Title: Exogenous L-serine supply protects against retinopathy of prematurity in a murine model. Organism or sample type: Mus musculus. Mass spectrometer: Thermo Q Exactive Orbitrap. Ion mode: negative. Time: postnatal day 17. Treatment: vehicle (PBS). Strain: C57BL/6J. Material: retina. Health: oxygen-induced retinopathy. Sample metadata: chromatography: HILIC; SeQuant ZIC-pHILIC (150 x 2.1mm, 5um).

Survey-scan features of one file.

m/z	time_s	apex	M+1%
197.806	541	3.0e4	-
151.494	541	2.8e4	-
198.003	541	2.7e4	-
258.055	541	1.8e4	-
106.020	541	1.5e4	-
216.050	541	1.4e4	-
340.951	541	1.4e4	-
189.999	541	1.4e4	-
199.804	541	1.3e4	-
268.012	541	1.3e4	-
278.087	541	1.3e4	-
251.980	541	1.2e4	-
319.057	541	1.2e4	-
82.953	542	7.3e4	-
324.977	542	4.6e4	-
136.890	542	3.9e4	-
204.032	542	2.4e4	-
195.809	542	2.3e4	-
84.950	542	2.2e4	-
162.838	542	1.6e4	-
228.008	542	1.5e4	-
207.007	542	1.3e4	-
214.995	542	1.2e4	-
340.042	544	3.3e4	-
282.171	544	2.8e4	-
211.027	544	2.3e4	-
94.963	544	1.4e4	-
586.086	544	1.2e4	-
163.060	545	9.8e4	7
151.991	545	6.6e4	-
151.495	545	4.3e4	-
149.985	545	1.2e4	-
344.039	547	4.2e4	-
226.038	547	3.1e4	-
79.956	547	2.0e4	-
211.038	548	7.0e4	-
277.085	548	4.9e4	-
320.039	548	2.7e4	-
272.022	548	2.4e4	-
283.080	549	1.0e5	-
185.011	549	5.3e4	-
133.014	549	4.5e4	-
848.266	549	2.0e4	33
289.103	549	1.8e4	-
161.008	549	1.6e4	-
334.990	550	3.7e4	-
587.157	550	3.6e4	20
135.056	550	3.0e4	-
88.039	550	2.3e4	-
238.006	552	2.0e4	-
701.211	552	1.2e4	-
304.065	553	8.0e4	11
75.007	553	7.5e4	-
239.002	553	6.7e4	-
300.038	553	4.1e4	-
281.999	553	3.2e4	15
316.980	553	3.2e4	-
418.120	553	3.1e4	-
225.794	553	2.8e4	-
285.535	553	1.7e4	-
293.048	553	1.4e4	-
194.995	553	1.2e4	-
327.055	554	5.6e4	-
279.052	554	5.5e4	-
281.050	554	2.5e4	-
224.802	554	2.3e4	-
308.994	554	2.0e4	-
226.800	554	1.8e4	-
222.041	554	1.5e4	-
78.392	554	1.4e4	-
440.102	554	1.2e4	-
175.061	556	2.2e4	-
191.055	557	7.5e4	10
134.999	557	3.7e4	-
135.056	557	2.9e4	-
165.962	557	2.6e4	-
252.065	558	6.3e4	-
230.066	558	2.3e4	-
231.940	558	1.9e4	-
167.978	558	1.8e4	-
271.056	558	1.7e4	-
194.904	560	3.2e4	-
171.830	560	2.2e4	-
269.053	560	2.1e4	-
152.994	560	1.8e4	-
258.074	560	1.7e4	-
135.057	561	2.1e4	-
194.938	561	2.1e4	-
332.124	561	2.0e4	-
198.006	561	1.7e4	-
209.933	561	1.5e4	-
292.890	562	2.1e4	-
221.029	562	1.4e4	-
256.960	562	1.2e4	-
233.923	562	1.2e4	-
223.797	564	5.3e4	-
221.799	564	5.0e4	-
179.996	564	2.5e4	-
174.953	564	2.0e4	-
231.922	564	1.7e4	-
155.945	564	1.7e4	-
256.058	564	1.6e4	-
222.097	564	1.2e4	-
166.016	565	1.6e4	-
333.048	565	1.3e4	-
189.077	566	1.3e4	-
165.018	568	4.0e4	-
224.055	568	3.0e4	-
127.896	569	8.5e4	-
149.044	569	2.9e4	-
94.996	569	2.0e4	-
208.984	571	5.1e4	-
202.107	571	4.9e4	12
210.981	571	1.5e4	-
187.083	571	1.5e4	-
145.050	572	7.6e4	-
173.008	572	7.5e4	-
158.117	572	1.4e4	-
178.071	573	4.2e4	-
171.005	573	1.6e4	-
187.107	573	1.6e4	-
137.026	573	1.3e4	-
220.118	573	1.2e4	-
303.031	575	6.3e4	-
151.011	575	6.1e4	-
134.865	575	5.0e4	-
152.994	575	2.7e4	-
199.000	575	1.4e4	-
158.044	576	9.5e4	-
321.048	576	2.1e4	-
78.958	576	1.9e4	-
236.022	577	1.2e4	-
174.039	579	6.9e4	-
247.038	579	2.4e4	-
240.017	580	2.0e4	-
331.554	580	1.4e4	-
664.116	581	6.8e4	27
245.113	581	3.0e4	-
173.956	581	2.9e4	-
232.923	581	2.5e4	-
208.933	581	1.7e4	-
116.958	581	1.6e4	-
239.880	583	5.9e4	-
203.009	583	1.5e4	-
100.984	583	1.4e4	-
95.933	584	2.9e4	-
187.083	584	1.2e4	-
187.061	584	1.2e4	-
137.023	584	1.2e4	-
136.039	587	9.7e4	7
181.013	587	3.8e4	-
87.044	587	2.5e4	-
331.070	588	1.0e5	12
148.061	588	5.4e4	-
139.952	588	3.3e4	-
154.049	588	2.1e4	-
272.088	588	1.7e4	-
280.975	590	5.5e4	-
318.931	590	3.8e4	-
281.043	590	3.4e4	-
313.948	590	1.2e4	-
282.971	590	1.2e4	-
218.021	591	2.4e4	-
140.982	593	6.9e4	-
95.933	593	6.7e4	-
343.039	593	3.7e4	-
260.022	593	2.4e4	-
230.995	593	2.0e4	-
332.010	593	1.8e4	-
140.980	593	1.7e4	-
241.877	593	1.6e4	-
192.050	593	1.5e4	-
202.047	594	8.2e4	12
253.012	594	7.4e4	-
344.895	594	7.1e4	-
142.997	594	6.8e4	-
163.039	594	5.2e4	-
139.953	594	5.2e4	-
211.000	594	4.6e4	-
194.904	594	4.2e4	-
254.014	594	4.0e4	-
119.049	594	3.5e4	-
320.091	594	3.4e4	-
399.095	594	2.9e4	-
314.000	594	2.3e4	-
176.055	594	2.3e4	-
383.121	595	7.2e4	23
189.089	595	5.6e4	-
354.030	595	5.3e4	-
272.043	595	3.4e4	-
393.148	595	3.2e4	-
154.016	595	2.6e4	-
212.074	595	2.3e4	-
403.554	595	1.3e4	-
172.069	595	1.2e4	-
364.058	595	1.2e4	-
161.055	595	1.2e4	-
328.033	597	8.7e4	9
151.060	597	2.9e4	-
136.862	597	1.8e4	-
232.081	598	6.2e4	-
114.029	598	3.9e4	-
360.091	598	2.9e4	-
97.003	598	2.7e4	-
307.066	598	1.3e4	-
228.916	598	1.3e4	-
243.145	600	1.9e4	-
213.015	600	1.5e4	-
163.061	601	7.9e4	-
157.050	601	7.3e4	-
118.040	601	6.7e4	-
92.024	601	5.5e4	-
378.079	601	2.4e4	-
68.013	601	1.9e4	-
214.072	601	1.7e4	-
355.050	601	1.6e4	-
253.049	601	1.5e4	-
117.019	601	1.4e4	-
96.055	601	1.4e4	-
356.974	601	1.4e4	-
237.088	601	1.3e4	-
173.045	601	1.2e4	-
133.050	602	8.5e4	15
130.040	602	8.0e4	-
107.043	602	7.9e4	-
171.066	602	7.4e4	-
105.044	602	6.6e4	-
122.034	602	6.4e4	-
90.008	602	6.3e4	-
147.066	602	4.6e4	-
172.061	602	3.9e4	-
108.019	602	3.7e4	-
189.077	602	3.6e4	-
190.072	602	3.5e4	-
120.019	602	3.1e4	-
116.024	602	3.1e4	-
198.077	602	3.1e4	-
149.045	602	3.0e4	-
175.061	602	3.0e4	-
136.862	602	3.0e4	-
144.055	602	2.8e4	-
95.024	602	2.7e4	-
201.077	602	2.6e4	-
160.050	602	2.5e4	-
225.088	602	2.5e4	-
156.055	602	2.3e4	-
210.077	602	2.2e4	-
184.061	602	2.1e4	-
187.061	602	2.0e4	-
158.046	602	2.0e4	-
161.082	602	1.9e4	-
135.030	602	1.9e4	-
161.046	602	1.8e4	-
106.020	602	1.8e4	-
119.060	602	1.8e4	-
106.060	602	1.7e4	-
119.024	602	1.7e4	-
183.066	602	1.7e4	-
134.071	602	1.5e4	-
174.066	602	1.5e4	-
78.392	602	1.5e4	-
84.770	602	1.4e4	-
212.093	602	1.4e4	-
164.081	602	1.4e4	-
204.088	602	1.4e4	-
88.497	602	1.3e4	-
203.092	602	1.3e4	-
93.008	602	1.3e4	-
211.072	602	1.3e4	-
196.061	602	1.2e4	-
195.967	602	1.2e4	-
189.003	603	5.2e4	-
218.009	603	3.2e4	-
197.026	603	1.2e4	-
212.833	605	1.0e5	-
214.831	605	1.0e5	-
358.045	605	1.0e5	-
234.990	605	7.9e4	-
501.215	605	7.3e4	19
134.863	605	6.1e4	-
365.035	605	4.4e4	-
203.833	605	4.3e4	-
389.012	605	4.1e4	-
152.037	605	3.5e4	-
372.059	605	3.5e4	-
216.829	605	3.3e4	-
236.022	605	3.0e4	-
394.041	605	2.9e4	-
79.956	605	2.2e4	-
393.012	605	2.0e4	-
350.048	605	1.9e4	-
190.034	605	1.8e4	-
84.771	605	1.8e4	-
207.828	605	1.5e4	-
256.938	605	1.4e4	-
278.997	605	1.4e4	-
83.013	605	1.3e4	-
462.345	605	1.3e4	-
88.496	605	1.3e4	-
229.083	605	1.2e4	-
115.586	605	1.2e4	-
906.190	605	1.2e4	-
71.013	606	9.2e4	-
487.199	606	7.1e4	27
113.023	606	5.8e4	-
134.865	606	3.9e4	-
515.230	606	3.8e4	40
203.868	606	3.6e4	-
285.021	606	3.4e4	-
473.183	606	3.2e4	-
205.866	606	2.9e4	-
372.030	606	2.5e4	-
302.098	606	2.3e4	-
437.018	606	2.1e4	-
127.002	606	1.9e4	-
230.981	606	1.9e4	-
375.001	606	1.8e4	-
484.129	606	1.8e4	-
571.051	606	1.6e4	-
69.923	606	1.4e4	-
330.978	606	1.4e4	-
238.019	606	1.3e4	-
87.022	606	1.2e4	-
279.691	606	1.2e4	-
115.024	606	1.2e4	-
575.264	606	1.2e4	-
202.071	608	5.1e4	-
197.005	608	2.9e4	-
72.992	608	1.7e4	-
78.391	608	1.6e4	-
225.794	608	1.5e4	-
84.772	608	1.3e4	-
128.070	609	9.6e4	8
290.087	609	7.1e4	11
84.771	609	1.5e4	-
222.041	609	1.4e4	-
193.013	609	1.2e4	-
218.029	609	1.2e4	-
173.008	610	8.6e4	-
216.944	610	5.1e4	-
99.044	610	4.8e4	-
337.076	610	3.0e4	-
544.068	610	2.7e4	-
78.392	610	1.2e4	-
367.050	611	7.2e4	18
391.977	611	4.7e4	-
274.949	611	3.9e4	-
209.029	611	3.0e4	-
385.061	611	2.4e4	-
145.050	612	4.8e4	-
283.023	612	4.4e4	-
293.923	612	3.0e4	-
219.937	612	2.7e4	-
346.170	612	2.2e4	-
247.917	612	2.2e4	-
214.937	612	2.0e4	-
222.006	612	1.9e4	-
167.958	612	1.6e4	-
159.028	612	1.2e4	-
134.046	614	7.5e4	-
347.052	614	6.9e4	-
208.027	614	5.3e4	-
563.008	614	3.1e4	-
211.000	614	2.4e4	-
78.958	614	2.0e4	-
243.061	614	1.4e4	-
231.061	616	9.5e4	-
280.012	616	5.2e4	-
254.033	616	3.2e4	-
715.100	616	2.6e4	-
77.968	616	2.1e4	-
286.023	616	1.7e4	-
79.956	616	1.7e4	-
406.021	616	1.3e4	-
261.071	617	8.7e4	10
102.055	617	5.4e4	-
268.012	617	3.8e4	-
231.940	617	1.3e4	-
146.044	618	8.8e4	-
183.040	618	3.1e4	-
309.108	618	1.9e4	-
94.996	618	1.8e4	-
194.904	620	6.9e4	-
154.946	620	5.9e4	-
144.065	620	5.5e4	-
200.055	620	4.4e4	-
170.044	620	2.6e4	-
191.054	620	1.4e4	-
117.927	620	1.3e4	-
364.088	620	1.3e4	-
173.956	620	1.2e4	-
126.904	621	5.3e4	-
370.056	621	1.8e4	-
504.076	621	1.2e4	-
263.069	621	1.2e4	-
366.049	622	7.3e4	-
194.024	622	5.6e4	-
288.119	624	2.7e4	-
211.968	624	1.7e4	-
68.049	624	1.4e4	-
